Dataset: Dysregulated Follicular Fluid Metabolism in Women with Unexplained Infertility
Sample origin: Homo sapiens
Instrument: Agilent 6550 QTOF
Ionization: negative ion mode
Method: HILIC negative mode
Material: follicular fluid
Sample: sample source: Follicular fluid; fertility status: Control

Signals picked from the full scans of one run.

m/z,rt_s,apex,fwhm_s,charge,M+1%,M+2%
788.998,291,1.1e3,48,-,-,-
645.000,291,1.0e3,131,-,-,-
778.019,291,9.5e2,70,-,-,-
598.999,291,9.0e2,45,-,-,-
838.019,291,9.0e2,57,-,-,-
635.008,291,8.7e2,23,-,-,-
990.027,291,8.6e2,61,-,-,-
688.017,291,7.7e2,32,-,-,-
983.027,293,1.5e3,98,-,-,-
999.026,293,1.4e3,78,-,-,-
959.020,293,1.4e3,76,1,72,95
913.022,293,1.3e3,83,1,68,-
853.018,293,1.3e3,75,-,-,-
887.017,293,1.3e3,116,-,-,-
991.025,293,1.3e3,129,1,72,101
859.022,293,1.3e3,83,1,69,-
807.018,293,1.2e3,47,1,65,-
825.015,293,1.2e3,75,-,-,-
746.018,293,1.1e3,31,-,-,-
874.027,293,1.1e3,42,-,-,-
683.014,293,1.1e3,27,-,-,-
639.004,293,1.0e3,54,-,-,-
710.019,293,1.0e3,25,-,-,-
768.015,293,1.0e3,37,-,-,-
153.864,293,9.2e2,34,-,-,-
896.021,293,9.0e2,73,-,-,-
982.037,293,8.9e2,47,-,-,-
924.028,293,8.7e2,45,-,-,-
585.000,293,8.5e2,26,-,-,-
764.024,293,8.4e2,25,-,-,-
153.014,293,7.3e2,10,-,-,-
179.836,294,1.4e3,43,-,-,-
891.019,294,1.3e3,107,-,-,-
831.008,294,1.3e3,99,-,-,-
869.017,294,1.3e3,147,-,-,-
855.020,294,1.2e3,61,-,-,-
691.014,294,1.1e3,78,-,-,-
529.240,294,9.7e2,41,-,-,-
926.027,294,9.5e2,54,-,-,-
908.016,294,9.3e2,15,-,-,-
946.021,294,8.9e2,20,-,-,-
696.019,294,8.8e2,12,-,-,-
742.021,294,8.8e2,37,-,-,-
602.997,294,8.4e2,20,-,-,-
813.019,295,1.5e3,69,1,80,-
791.016,295,1.4e3,86,-,-,-
860.585,295,1.4e3,7,-,-,-
725.012,295,1.3e3,79,-,-,-
717.010,295,1.3e3,122,-,-,-
697.008,295,1.3e3,129,-,-,-
997.034,295,1.3e3,54,-,-,-
735.006,295,1.3e3,33,-,-,-
903.022,295,1.2e3,99,-,-,-
705.015,295,1.2e3,39,-,-,-
787.007,295,1.2e3,6,-,-,-
673.006,295,1.1e3,31,-,-,-
671.008,295,1.1e3,31,-,-,-
760.011,295,1.1e3,11,-,-,-
988.030,295,1.0e3,40,-,-,-
952.023,295,9.9e2,87,-,-,-
980.034,295,9.5e2,52,-,-,-
762.011,295,8.9e2,25,-,-,-
890.022,295,8.9e2,31,-,-,-
850.024,295,8.4e2,26,-,-,-
942.014,295,8.1e2,21,-,-,-
116.925,295,8.0e2,23,-,-,-
974.036,295,7.9e2,18,-,-,-
831.023,297,1.4e3,42,-,-,-
917.020,297,1.4e3,111,1,69,-
871.022,297,1.4e3,60,-,-,-
905.024,297,1.4e3,84,-,-,-
789.016,297,1.3e3,83,-,-,-
877.026,297,1.3e3,40,1,75,-
823.015,297,1.3e3,65,-,-,-
851.025,297,1.3e3,48,-,-,-
969.028,297,1.2e3,115,-,-,-
817.019,297,1.2e3,58,-,-,-
765.014,297,1.2e3,100,1,74,104
737.011,297,1.1e3,60,-,-,-
888.021,297,1.1e3,48,-,-,-
663.005,297,1.1e3,40,-,-,-
922.028,297,1.0e3,57,-,-,-
643.006,297,9.8e2,21,-,-,-
750.022,297,9.8e2,55,-,-,-
862.025,297,9.8e2,39,-,-,-
910.031,297,9.5e2,38,-,-,-
886.021,297,9.2e2,29,-,-,-
784.013,297,9.0e2,62,-,-,-
601.005,297,9.0e2,20,-,-,-
806.022,297,8.9e2,30,-,-,-
311.215,297,8.9e2,12,-,-,-
770.023,297,8.2e2,12,-,-,-
882.017,297,8.1e2,31,-,-,-
688.005,297,7.9e2,12,-,-,-
650.009,297,7.2e2,26,-,-,-
709.013,300,1.5e3,96,-,-,-
955.023,300,1.4e3,124,1,67,-
755.017,300,1.4e3,71,-,-,-
995.024,300,1.4e3,154,-,-,-
915.023,300,1.4e3,115,-,-,-
721.006,300,1.3e3,157,-,-,-
781.019,300,1.3e3,81,-,-,-
803.020,300,1.3e3,19,-,-,-
825.027,300,1.3e3,38,1,70,-
739.013,300,1.2e3,81,1,62,107
757.012,300,1.2e3,78,1,73,-
181.832,300,1.1e3,43,-,-,-
667.010,300,1.1e3,94,-,-,-
651.015,300,1.0e3,36,-,-,-
677.007,300,1.0e3,93,-,-,-
880.030,300,1.0e3,35,-,-,-
704.017,300,1.0e3,41,-,-,-
948.023,300,9.8e2,18,-,-,-
798.025,300,9.7e2,52,-,-,-
834.015,300,9.6e2,44,-,-,-
986.038,300,9.6e2,38,-,-,-
966.032,300,9.6e2,55,-,-,-
629.008,300,9.4e2,41,-,-,-
754.009,300,9.0e2,10,-,-,-
836.026,300,8.9e2,82,-,-,-
483.356,300,8.9e2,9,-,-,-
898.028,300,8.7e2,16,-,-,-
864.018,300,8.4e2,26,-,-,-
537.004,300,6.5e2,19,-,-,-
927.028,302,1.5e3,51,-,-,-
727.012,302,1.2e3,27,-,-,-
849.026,302,1.2e3,24,-,-,-
625.008,302,1.2e3,88,-,-,-
659.013,302,1.1e3,23,-,-,-
651.009,302,9.8e2,91,-,-,-
822.018,302,9.7e2,67,-,-,-
942.031,302,9.7e2,44,-,-,-
675.003,302,9.2e2,26,-,-,-
764.009,302,8.4e2,11,-,-,-
744.016,302,8.3e2,9,-,-,-
672.007,302,7.7e2,21,-,-,-
787.019,304,1.4e3,32,-,-,-
805.018,304,1.4e3,40,-,-,-
731.008,304,1.3e3,142,-,-,-
909.022,304,1.3e3,121,-,-,-
733.014,304,1.3e3,102,-,-,-
811.022,304,1.2e3,11,-,-,-
747.016,304,1.2e3,79,-,-,-
681.012,304,1.2e3,34,-,-,-
657.007,304,1.2e3,88,-,-,-
945.031,304,1.2e3,35,-,-,-
793.015,304,1.1e3,135,-,-,-
761.011,304,1.1e3,159,-,-,-
840.028,304,1.1e3,59,-,-,-
679.009,304,1.0e3,81,-,-,-
762.022,304,1.0e3,66,-,-,-
794.020,304,9.9e2,71,-,-,-
665.013,304,9.8e2,26,-,-,-
976.033,304,9.7e2,11,-,-,-
828.034,304,9.4e2,40,-,-,-
708.018,304,9.2e2,87,-,-,-
972.026,304,9.2e2,31,-,-,-
914.038,304,8.8e2,26,-,-,-
892.030,304,8.3e2,46,-,-,-
609.004,304,8.3e2,46,-,-,-
524.992,304,7.1e2,29,-,-,-
835.022,305,1.4e3,91,-,-,-
863.020,305,1.4e3,40,-,-,-
911.033,305,1.3e3,29,-,-,-
741.018,305,1.3e3,35,-,-,-
773.019,305,1.3e3,44,1,72,89
923.021,305,1.3e3,176,-,-,-
827.020,305,1.2e3,30,1,76,-
713.012,305,1.2e3,126,-,-,-
669.012,305,1.2e3,63,-,-,-
653.012,305,1.1e3,40,-,-,-
729.017,305,1.1e3,84,-,-,-
695.009,305,1.1e3,19,-,-,-
693.013,305,1.0e3,61,-,-,-
804.019,305,1.0e3,39,-,-,-
904.037,305,9.9e2,21,-,-,-
912.023,305,9.9e2,74,-,-,-
916.027,305,9.9e2,45,-,-,-
958.032,305,9.8e2,49,-,-,-
684.018,305,9.6e2,31,-,-,-
944.028,305,9.6e2,51,-,-,-
802.028,305,9.5e2,35,-,-,-
581.001,305,9.5e2,22,-,-,-
868.028,305,9.3e2,52,-,-,-
738.023,305,9.2e2,34,-,-,-
714.018,305,9.2e2,41,-,-,-
934.027,305,9.1e2,66,-,-,-
938.028,305,9.0e2,28,-,-,-
603.006,305,8.7e2,33,-,-,-
984.036,305,8.4e2,42,-,-,-
517.051,305,8.3e2,9,-,-,-
686.016,305,8.0e2,11,-,-,-
509.003,305,7.0e2,8,-,-,-
865.020,306,1.5e3,71,1,75,-
841.021,306,1.4e3,48,1,67,-
847.017,306,1.4e3,132,1,68,-
745.020,306,1.4e3,107,-,-,-
777.014,306,1.3e3,121,-,-,-
919.020,306,1.3e3,186,1,79,99
771.016,306,1.3e3,43,-,-,-
